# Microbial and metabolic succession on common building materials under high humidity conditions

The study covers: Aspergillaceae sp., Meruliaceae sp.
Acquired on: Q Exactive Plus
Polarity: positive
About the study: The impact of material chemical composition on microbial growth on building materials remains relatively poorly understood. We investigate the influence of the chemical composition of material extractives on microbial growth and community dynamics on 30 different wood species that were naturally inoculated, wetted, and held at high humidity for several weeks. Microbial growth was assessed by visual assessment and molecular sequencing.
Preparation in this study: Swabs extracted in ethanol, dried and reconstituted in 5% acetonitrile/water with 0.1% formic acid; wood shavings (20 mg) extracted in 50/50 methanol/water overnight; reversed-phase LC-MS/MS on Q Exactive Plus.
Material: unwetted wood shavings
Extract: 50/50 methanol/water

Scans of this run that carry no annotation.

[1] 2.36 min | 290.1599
109.028,0.04;119.049,0.18;135.044,0.06;137.059,1.00;147.044,0.73;157.083,0.39;162.213,0.04;163.040,0.06;169.050,0.07;179.071,0.37;197.081,0.08

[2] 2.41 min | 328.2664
56.912,0.03;63.994,0.02;75.026,0.93;89.042,0.04;93.037,0.06;98.984,1.00;117.073,0.19;137.060,0.03;153.070,0.03;203.070,0.03;271.338,0.03;286.221,0.17;304.232,0.04

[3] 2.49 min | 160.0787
56.943,0.07;72.937,0.14;74.042,0.03;75.026,0.17;92.053,0.14;97.969,0.26;101.060,0.02;101.950,0.02;113.964,1.00;114.966,0.03;117.070,0.03;118.032,0.28;127.979,0.08;133.065,0.10;136.042,0.05;141.958,0.14

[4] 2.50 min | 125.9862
53.039,0.02;81.033,0.46;81.070,0.04;84.959,0.04;109.028,1.00;109.101,0.03

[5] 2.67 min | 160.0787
56.942,0.07;72.937,0.14;74.042,0.02;75.026,0.14;92.052,0.12;97.969,0.25;113.964,1.00;114.964,0.03;118.032,0.20;127.979,0.07;133.065,0.07;136.042,0.04;141.958,0.12

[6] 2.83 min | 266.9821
55.935,0.04;80.049,0.04;98.984,0.39;131.950,0.04;142.943,0.06;161.097,0.04;181.966,0.48;195.102,0.08;198.969,0.31;199.976,1.00;202.947,0.04;202.965,0.22;209.972,0.06;213.994,0.04;225.956,0.50;225.980,0.07;243.969,0.04

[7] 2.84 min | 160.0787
56.942,0.08;72.937,0.15;74.042,0.03;75.026,0.16;90.948,0.02;92.052,0.13;97.969,0.23;113.964,1.00;114.965,0.03;118.032,0.24;127.979,0.08;131.974,0.02;133.065,0.08;136.042,0.05;141.958,0.13

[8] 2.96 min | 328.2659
69.017,0.02;70.065,0.04;75.026,0.75;76.026,0.03;81.086,0.03;98.984,1.00;117.073,0.11;154.100,0.03;169.133,0.04;246.862,0.04;286.215,0.03;304.234,0.04;307.929,0.03

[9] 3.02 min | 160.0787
56.942,0.08;72.937,0.13;74.042,0.04;75.026,0.16;92.052,0.11;97.969,0.27;113.963,1.00;114.965,0.03;117.070,0.02;118.032,0.24;127.979,0.06;133.065,0.08;136.042,0.04;141.958,0.12

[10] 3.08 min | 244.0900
95.049,0.04;123.044,0.04;137.059,0.11;155.070,0.07;165.054,0.07;179.070,1.00;180.073,0.23;183.065,0.10;197.080,0.09;198.084,0.03;207.064,0.04

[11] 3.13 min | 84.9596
56.965,1.00;57.034,0.34;67.017,0.24;67.054,0.37

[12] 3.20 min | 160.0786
56.942,0.09;72.937,0.14;74.042,0.04;75.026,0.18;90.947,0.02;92.053,0.17;95.085,0.02;97.969,0.24;113.964,1.00;114.091,0.02;114.966,0.03;117.070,0.02;118.032,0.31;127.979,0.07;133.065,0.09;136.042,0.05;141.959,0.11

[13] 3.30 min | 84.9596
56.965,1.00;57.034,0.55;66.042,0.28;67.017,0.56;67.054,0.60;81.942,0.26;84.960,0.58

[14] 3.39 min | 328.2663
75.026,0.96;89.059,0.04;93.036,0.12;98.984,1.00;117.073,0.13;150.092,0.03;154.167,0.03;208.990,0.05;286.220,0.12

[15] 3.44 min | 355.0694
73.047,0.16;118.077,0.09;136.845,0.07;161.096,0.98;175.008,0.09;176.119,0.31;177.091,0.34;249.184,1.00

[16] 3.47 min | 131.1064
71.049,0.02;71.940,0.03;72.937,1.00;73.065,0.34;75.026,0.43;78.999,0.09;84.044,0.02;84.081,0.31;85.028,0.03;85.065,0.03;85.084,0.05;88.004,0.16;88.075,0.05;88.112,0.03;89.042,0.02;90.947,0.09;91.054,0.02;93.036,0.02;103.054,0.02;113.964,0.88;115.964,0.30;127.979,0.03

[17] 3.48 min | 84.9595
56.965,1.00;67.017,0.34;67.054,0.43;84.959,0.31

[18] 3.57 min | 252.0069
50.031,0.03;59.049,0.17;101.059,0.07;105.033,0.10;120.057,1.00;121.028,0.05;121.060,0.10;149.023,0.72;150.027,0.07;152.047,0.06;162.103,0.05;163.075,0.21;194.765,0.04;196.937,0.04

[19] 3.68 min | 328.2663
55.938,0.02;75.026,1.00;89.042,0.04;93.036,0.04;98.984,0.81;117.073,0.07;135.922,0.03;236.874,0.03;259.872,0.03;286.220,0.15;288.312,0.03;289.016,0.03;304.230,0.04;310.686,0.03;312.279,0.03

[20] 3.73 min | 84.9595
56.965,1.00;57.034,0.23;67.016,0.37;67.054,0.52;84.960,0.24

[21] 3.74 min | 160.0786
55.935,0.02;56.942,0.08;72.937,0.14;74.042,0.03;75.026,0.17;90.948,0.03;92.053,0.14;95.085,0.03;96.961,0.02;97.969,0.25;113.964,1.00;114.966,0.03;118.032,0.26;127.979,0.07;128.951,0.02;133.065,0.08;136.042,0.04;141.958,0.12

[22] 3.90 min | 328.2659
75.026,0.98;98.984,1.00;117.073,0.16;149.808,0.03;151.076,0.05;167.070,0.53;223.005,0.20;224.986,0.14;233.036,0.04;239.000,0.20;240.008,0.17;251.000,0.07;254.165,0.04;268.004,0.06;283.026,0.08;283.209,0.04;286.219,0.08;286.801,0.04;287.973,0.04;301.146,0.04;309.311,0.04

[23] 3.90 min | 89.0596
56.965,0.18;61.029,1.00;70.065,0.19;72.044,0.12;89.060,0.08

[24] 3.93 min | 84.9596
56.965,1.00;57.034,0.35;67.017,0.46;67.054,0.39;84.960,0.21

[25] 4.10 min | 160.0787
56.942,0.08;72.937,0.13;74.042,0.02;75.026,0.18;92.052,0.15;95.085,0.02;97.969,0.25;113.964,1.00;114.965,0.02;118.032,0.24;127.979,0.07;133.065,0.08;136.042,0.05;141.958,0.11

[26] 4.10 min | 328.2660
50.067,0.02;75.026,0.92;93.037,0.03;98.984,1.00;117.073,0.13;155.086,0.03;167.070,0.21;218.867,0.04;223.004,0.04;224.984,0.04;239.001,0.05;240.005,0.04;283.025,0.04;286.219,0.12

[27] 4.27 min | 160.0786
55.934,0.02;56.942,0.07;72.937,0.13;74.042,0.03;75.026,0.17;92.052,0.14;97.969,0.22;113.964,1.00;114.965,0.02;117.069,0.03;118.032,0.28;127.979,0.07;131.974,0.03;133.064,0.08;136.042,0.06;141.958,0.12

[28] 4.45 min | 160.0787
55.934,0.02;56.942,0.08;72.937,0.14;74.042,0.03;75.026,0.19;92.052,0.17;93.036,0.02;95.085,0.02;96.961,0.02;97.969,0.24;113.964,1.00;114.965,0.02;117.070,0.03;118.032,0.35;127.979,0.08;128.951,0.03;131.974,0.02;133.064,0.09;136.042,0.06;141.958,0.13

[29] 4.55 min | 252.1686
59.049,0.11;101.059,0.13;120.057,1.00;121.028,0.17;121.060,0.15;149.023,0.80;152.046,0.09;161.998,0.10;163.075,0.12

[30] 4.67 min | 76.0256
51.036,0.06;52.640,0.06;53.425,0.06;56.965,1.00;57.343,0.05;58.029,0.08;58.493,0.06;62.926,0.07;65.434,0.06

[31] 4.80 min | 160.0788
56.943,0.07;72.937,0.13;74.042,0.04;75.026,0.22;92.053,0.19;93.036,0.03;95.086,0.03;97.969,0.24;101.060,0.02;113.964,1.00;114.964,0.03;117.071,0.02;118.032,0.36;127.979,0.07;131.974,0.03;133.065,0.09;136.042,0.05;141.958,0.12

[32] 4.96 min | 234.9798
83.049,0.04;89.060,0.03;95.085,0.04;99.960,0.04;100.112,0.11;101.060,0.10;111.044,0.21;116.963,0.10;144.995,0.13;155.070,0.41;156.074,0.04;163.005,0.21;173.081,0.51;174.085,0.05;179.107,0.05;189.021,0.46;199.097,0.04;207.031,0.22;217.107,1.00;217.128,0.04;217.195,0.16;218.111,0.16

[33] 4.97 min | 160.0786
55.934,0.02;56.942,0.09;72.937,0.13;74.042,0.03;75.026,0.21;92.052,0.17;95.085,0.02;97.969,0.26;101.060,0.02;113.964,1.00;114.966,0.02;117.070,0.03;118.032,0.32;127.979,0.06;133.065,0.11;136.042,0.05;141.959,0.13

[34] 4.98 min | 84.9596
56.965,1.00;66.042,0.22;67.017,0.36;67.054,0.27

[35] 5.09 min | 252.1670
59.049,0.14;101.059,0.08;113.963,0.10;120.057,1.00;121.028,0.13;121.060,0.07;147.862,0.06;149.023,0.87;150.026,0.13;161.997,0.10;163.075,0.09;181.050,0.07;211.964,0.62

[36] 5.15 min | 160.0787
56.942,0.09;72.937,0.14;74.042,0.04;75.026,0.19;92.052,0.17;95.085,0.02;97.969,0.23;101.059,0.02;113.963,1.00;114.965,0.02;117.070,0.02;118.032,0.32;127.979,0.07;128.950,0.02;131.974,0.03;133.064,0.09;136.042,0.06;141.958,0.13

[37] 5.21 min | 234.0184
72.937,0.02;83.049,0.03;100.112,0.09;101.059,0.03;111.044,0.22;113.964,0.03;116.963,0.03;117.971,0.03;131.950,0.02;144.994,0.02;145.966,0.02;155.070,0.35;163.005,0.07;173.081,0.54;189.021,0.17;194.940,0.02;199.097,0.08;207.031,0.09;217.107,1.00

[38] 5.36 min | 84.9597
56.965,1.00;57.034,0.56;64.093,0.35;67.016,0.81;67.054,0.57;84.960,0.40

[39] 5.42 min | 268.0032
59.905,0.06;80.028,0.06;98.984,0.51;112.857,0.08;151.039,0.11;161.096,0.09;173.893,0.08;177.091,0.79;192.994,0.10;195.102,1.00;204.757,0.07

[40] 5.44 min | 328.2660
75.026,1.00;80.046,0.03;89.042,0.05;93.037,0.07;98.984,0.97;117.073,0.16;118.156,0.03;119.959,0.03;157.083,0.33;190.874,0.04;218.866,0.04;246.862,0.05;286.219,0.05

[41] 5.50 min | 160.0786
56.942,0.07;72.937,0.14;74.042,0.04;75.026,0.19;92.052,0.17;97.969,0.25;113.964,1.00;114.965,0.03;117.069,0.02;118.032,0.28;127.979,0.06;133.065,0.09;136.042,0.06;141.958,0.13

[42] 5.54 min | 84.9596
50.070,0.17;56.965,0.99;67.017,0.38;67.054,1.00;84.960,0.35

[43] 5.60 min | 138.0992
56.965,0.02;65.039,0.08;67.054,0.04;81.070,0.03;83.049,0.03;84.960,0.02;93.033,0.11;93.070,0.03;95.085,0.04;109.101,0.05;111.044,1.00

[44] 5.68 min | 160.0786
55.934,0.02;56.942,0.09;72.937,0.14;74.042,0.04;75.026,0.18;92.052,0.15;97.969,0.28;113.963,1.00;114.965,0.03;117.070,0.02;118.032,0.30;127.979,0.07;133.065,0.09;136.042,0.04;141.958,0.13

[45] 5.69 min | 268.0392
98.984,0.31;161.095,0.07;177.091,0.52;191.175,0.05;192.994,0.05;195.101,1.00;215.071,0.04

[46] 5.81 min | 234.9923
75.026,0.05;100.112,0.11;100.969,0.06;101.060,0.15;111.044,0.32;113.963,0.11;116.964,0.06;144.994,0.23;155.070,0.47;163.005,0.26;173.081,0.73;174.084,0.05;175.148,0.05;179.106,0.13;189.021,0.62;189.091,0.11;199.096,0.12;207.031,0.31;211.976,0.23;217.107,1.00;217.195,0.23;218.111,0.18

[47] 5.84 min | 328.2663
59.892,0.02;75.026,0.84;82.098,0.03;93.037,0.05;97.124,0.03;98.984,1.00;117.073,0.16;157.083,0.26;286.220,0.12

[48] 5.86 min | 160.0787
55.934,0.02;56.942,0.08;72.937,0.13;74.042,0.04;75.026,0.20;92.052,0.17;96.961,0.02;97.969,0.25;113.964,1.00;114.965,0.02;118.032,0.27;127.979,0.07;133.065,0.08;136.042,0.05;141.958,0.12

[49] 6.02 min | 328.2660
51.932,0.02;75.026,0.92;76.025,0.02;89.042,0.03;92.123,0.03;93.037,0.06;98.984,1.00;117.073,0.11;157.084,0.05;246.863,0.03;286.220,0.10;290.268,0.03;304.229,0.06

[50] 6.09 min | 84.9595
56.965,1.00;67.016,0.61;67.054,0.51;80.042,0.22;84.959,0.34

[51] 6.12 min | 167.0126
59.049,0.09;73.065,0.23;84.960,1.00;85.945,0.04;93.070,0.04;105.034,0.03;105.963,0.13;107.085,0.04;108.961,0.06;111.020,0.06;113.940,0.04;121.028,0.06;121.101,0.04;124.956,0.09;125.964,0.03;125.986,0.04;126.972,0.07;142.967,0.09;143.967,0.04;149.023,0.08;149.045,0.08;149.059,0.05

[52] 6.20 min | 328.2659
75.026,0.94;93.037,0.07;98.984,1.00;117.073,0.18;126.957,0.03;157.083,0.44;175.939,0.03;176.134,0.03;191.095,0.04;246.862,0.05;286.219,0.08;301.886,0.04;326.149,0.04

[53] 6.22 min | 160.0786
55.935,0.03;56.942,0.08;72.937,0.14;74.042,0.04;75.026,0.22;90.947,0.03;92.052,0.20;95.085,0.03;97.969,0.25;101.059,0.02;113.964,1.00;114.967,0.03;117.070,0.03;118.032,0.35;127.979,0.06;128.951,0.03;131.974,0.02;133.065,0.11;136.042,0.06;141.958,0.12

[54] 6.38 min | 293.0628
56.084,0.05;70.957,0.05;79.994,0.05;109.005,0.05;109.031,0.06;115.021,0.06;115.039,0.23;129.018,0.25;157.049,1.00;168.994,0.07;206.811,0.07

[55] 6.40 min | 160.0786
55.935,0.02;56.942,0.08;72.937,0.14;74.042,0.05;75.026,0.29;90.948,0.03;92.052,0.21;96.961,0.02;97.969,0.26;101.059,0.03;113.964,1.00;114.966,0.02;117.069,0.03;118.032,0.39;127.979,0.06;133.065,0.10;136.042,0.07;141.958,0.11

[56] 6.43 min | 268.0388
79.939,0.04;98.984,0.50;105.134,0.05;153.868,0.06;177.090,0.77;195.101,1.00;227.018,0.08

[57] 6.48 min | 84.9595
56.965,1.00;57.034,0.57;57.070,0.34;67.017,0.96;67.054,0.80

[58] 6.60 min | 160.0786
56.942,0.08;72.937,0.14;74.042,0.05;75.026,0.30;92.052,0.24;93.036,0.02;97.969,0.24;101.059,0.02;113.963,1.00;114.965,0.02;117.071,0.02;118.032,0.45;127.979,0.07;128.951,0.03;133.065,0.10;136.042,0.08;141.958,0.12;160.079,0.02

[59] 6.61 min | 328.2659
75.026,0.99;76.025,0.03;93.036,0.04;98.984,1.00;117.073,0.13;157.083,0.07;208.884,0.03;246.862,0.05;278.003,0.03;286.219,0.14;304.230,0.05

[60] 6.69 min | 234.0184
69.070,0.02;83.049,0.06;97.028,0.12;99.961,0.03;100.112,0.09;101.059,0.03;111.044,0.20;113.963,0.05;117.971,0.02;144.994,0.06;145.966,0.02;155.070,0.33;163.005,0.06;173.081,0.53;175.977,0.03;189.021,0.19;191.001,0.02;199.096,0.08;207.030,0.09;217.050,0.03;217.107,1.00;218.110,0.02

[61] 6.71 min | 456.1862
87.905,0.02;137.059,0.15;167.070,0.03;301.107,1.00;302.113,0.27;303.117,0.03;394.272,0.03;436.320,0.03

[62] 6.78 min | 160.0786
55.934,0.02;56.942,0.08;72.937,0.13;74.042,0.06;75.026,0.33;90.947,0.02;92.053,0.27;93.036,0.03;97.969,0.26;101.060,0.03;113.964,1.00;114.965,0.03;117.071,0.03;118.032,0.48;127.979,0.07;133.065,0.12;136.042,0.09;141.959,0.12

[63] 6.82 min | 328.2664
75.026,1.00;93.037,0.06;96.989,0.03;98.984,0.90;117.073,0.12;151.038,0.03;243.806,0.03;286.221,0.16
